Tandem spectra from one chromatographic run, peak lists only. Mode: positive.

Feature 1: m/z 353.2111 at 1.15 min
BEGIN PEAKS
165.0252   534,
214.9333   999,
215.9511   68,
285.0213   786,
286.0586   84,
321.0097   212,
321.9685   41,
334.1541   74,
334.9410   37,
336.0947   74
END PEAKS

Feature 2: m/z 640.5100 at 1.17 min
BEGIN PEAKS
196.0888   999,
197.1075   158,
214.1298   494,
314.1956   87,
427.1710   371,
428.0376   112,
428.2472   91,
469.9669   151,
527.2418   417,
612.2546   278
END PEAKS

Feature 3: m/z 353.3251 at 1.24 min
BEGIN PEAKS
165.0183   471,
214.9436   999,
216.0051   66,
216.9642   41,
285.0052   607,
286.0097   102,
286.9856   45,
320.9505   171,
334.1454   66,
335.0918   43
END PEAKS

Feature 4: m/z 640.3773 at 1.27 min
BEGIN PEAKS
196.0928   999,
197.1082   189,
214.0785   559,
427.2732   320,
428.0669   102,
469.8613   93,
527.2405   506,
528.2377   122,
605.8533   89,
612.2151   105
END PEAKS

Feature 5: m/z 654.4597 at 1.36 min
BEGIN PEAKS
196.1175   808,
210.0870   999,
214.0941   374,
228.1266   227,
441.1433   369,
521.5538   175,
527.2104   273,
541.1923   391,
568.8530   162,
591.0016   167
END PEAKS

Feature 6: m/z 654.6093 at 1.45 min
BEGIN PEAKS
196.0745   749,
197.1180   164,
210.1342   999,
214.0803   922,
228.0602   508,
441.0208   173,
441.2303   210,
541.2200   373,
559.8862   171,
652.9733   147
END PEAKS

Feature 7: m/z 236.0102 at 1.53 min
BEGIN PEAKS
151.0784   331,
157.0115   466,
159.0905   999,
175.1854   520,
176.0364   458,
184.9378   382,
189.0500   992,
191.1300   466,
203.0688   707,
207.0498   325
END PEAKS

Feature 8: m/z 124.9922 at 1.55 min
BEGIN PEAKS
104.9174   999
END PEAKS

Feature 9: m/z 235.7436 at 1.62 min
BEGIN PEAKS
131.1355   350,
147.0775   493,
157.0710   552,
159.0743   833,
175.0818   667,
185.0998   683,
189.0717   999,
191.0842   634,
203.0159   626,
217.0558   350
END PEAKS

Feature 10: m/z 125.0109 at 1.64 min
BEGIN PEAKS
107.9616   999,
115.4890   587,
116.6807   790,
122.8027   772
END PEAKS

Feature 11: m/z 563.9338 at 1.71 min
BEGIN PEAKS
276.9897   125,
290.9302   139,
291.9940   134,
304.9743   277,
305.9648   999,
306.9933   288,
323.0295   522,
349.9518   402,
350.9258   194,
519.8384   130
END PEAKS

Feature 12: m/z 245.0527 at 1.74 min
BEGIN PEAKS
120.1417   999,
147.0583   124,
186.2339   630,
187.1773   131,
199.9375   169,
201.0219   164,
217.0988   899,
225.9576   226,
227.0258   125,
228.9211   135
END PEAKS

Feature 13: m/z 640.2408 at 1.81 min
BEGIN PEAKS
196.1131   999,
214.0869   307,
427.2310   193,
445.7919   85,
527.1765   266,
528.2253   75,
558.6583   97,
576.9584   85,
592.8829   85,
612.2612   193
END PEAKS

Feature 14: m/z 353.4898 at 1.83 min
BEGIN PEAKS
165.0715   821,
166.0328   114,
214.9784   999,
215.9640   76,
216.9499   138,
284.9843   814,
286.9906   223,
293.0668   81,
321.0471   227,
336.1605   78
END PEAKS

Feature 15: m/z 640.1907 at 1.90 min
BEGIN PEAKS
196.1092   999,
214.0954   531,
268.1145   95,
343.0585   98,
427.2133   282,
468.9764   102,
470.0927   112,
527.2495   418,
528.2426   107,
594.7979   90
END PEAKS

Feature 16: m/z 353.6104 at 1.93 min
BEGIN PEAKS
165.0415   735,
214.9644   999,
215.9828   77,
216.9641   216,
285.0166   700,
286.0728   136,
286.9948   225,
320.9830   218,
325.0132   77,
334.1118   104
END PEAKS

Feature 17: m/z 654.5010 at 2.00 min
BEGIN PEAKS
196.0902   657,
210.1046   999,
214.0592   450,
228.1813   266,
427.2376   314,
441.1627   258,
527.2655   263,
541.2457   579,
542.2441   175,
626.3326   291
END PEAKS

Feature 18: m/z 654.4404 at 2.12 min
BEGIN PEAKS
196.0926   999,
210.0877   768,
214.1248   556,
228.1018   211,
512.7406   177,
527.2191   257,
541.1780   363,
541.3984   211,
542.2750   301,
626.3047   287
END PEAKS

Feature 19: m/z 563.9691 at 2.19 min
BEGIN PEAKS
290.9825   181,
304.9688   300,
305.9979   999,
307.0150   294,
323.0221   327,
350.0072   408,
351.0284   313,
367.9716   187,
487.9904   214,
519.9639   256
END PEAKS

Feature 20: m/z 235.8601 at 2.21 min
BEGIN PEAKS
147.0712   348,
151.0407   280,
157.0685   435,
159.0924   820,
161.0781   298,
175.0736   784,
189.0403   999,
191.1307   528,
203.0308   766,
217.0911   330
END PEAKS

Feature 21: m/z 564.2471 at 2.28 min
BEGIN PEAKS
290.9811   109,
291.9517   109,
305.0199   194,
305.9932   999,
307.0932   141,
323.0357   429,
349.9286   401,
351.0336   283,
476.1181   120,
519.9778   315
END PEAKS

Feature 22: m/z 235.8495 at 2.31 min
BEGIN PEAKS
131.0785   316,
147.0376   373,
157.0802   529,
159.1169   707,
175.0335   477,
185.0570   395,
189.0870   999,
191.0846   564,
203.0489   724,
207.1321   498
END PEAKS

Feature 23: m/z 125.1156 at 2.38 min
BEGIN PEAKS
116.2631   999
END PEAKS

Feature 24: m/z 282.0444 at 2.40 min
BEGIN PEAKS
107.1023   115,
109.1204   143,
180.0566   999,
221.1940   115,
245.1415   119,
247.2261   804,
248.1207   140,
263.1656   562,
264.1666   211,
265.2003   639
END PEAKS

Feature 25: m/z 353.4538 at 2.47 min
BEGIN PEAKS
165.0365   565,
166.0300   58,
214.9407   999,
216.9398   99,
284.9886   799,
286.9354   54,
304.0383   52,
320.9789   174,
322.0461   48,
334.1115   72
END PEAKS

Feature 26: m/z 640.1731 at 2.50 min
BEGIN PEAKS
196.0967   999,
214.0551   297,
314.1237   100,
425.1132   110,
427.1897   208,
527.2728   290,
528.2843   103,
594.8841   116,
612.2520   137,
620.8266   101
END PEAKS

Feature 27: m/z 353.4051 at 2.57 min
BEGIN PEAKS
164.9921   698,
166.0840   80,
214.9860   999,
215.9749   86,
217.0487   126,
284.9747   929,
285.9950   159,
292.9875   67,
321.0189   240,
334.1071   93
END PEAKS

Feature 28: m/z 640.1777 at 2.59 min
BEGIN PEAKS
196.1006   999,
214.0615   337,
427.2304   261,
469.0943   83,
470.8121   77,
527.2531   400,
528.1864   80,
576.9730   149,
603.0529   94,
612.2992   163
END PEAKS

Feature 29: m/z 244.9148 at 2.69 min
BEGIN PEAKS
120.0894   674,
171.0895   143,
183.0613   156,
209.0219   135,
216.0844   307,
217.0583   999,
224.0370   154,
224.9897   247,
225.9625   284,
227.0944   277
END PEAKS

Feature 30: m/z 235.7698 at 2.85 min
BEGIN PEAKS
157.0407   319,
159.1075   999,
175.0423   553,
176.1144   299,
185.0898   378,
189.0610   898,
191.0653   851,
193.0415   298,
203.0793   553,
207.0356   290
END PEAKS

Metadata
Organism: Fungi
Instrument: amaZon X
Preparation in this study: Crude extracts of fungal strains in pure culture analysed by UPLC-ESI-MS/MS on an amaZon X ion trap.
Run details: setting: root endosphere isolate; material: crude extract of pure fungal culture; method: UPLC-ESI-MS/MS, amaZon X
Study: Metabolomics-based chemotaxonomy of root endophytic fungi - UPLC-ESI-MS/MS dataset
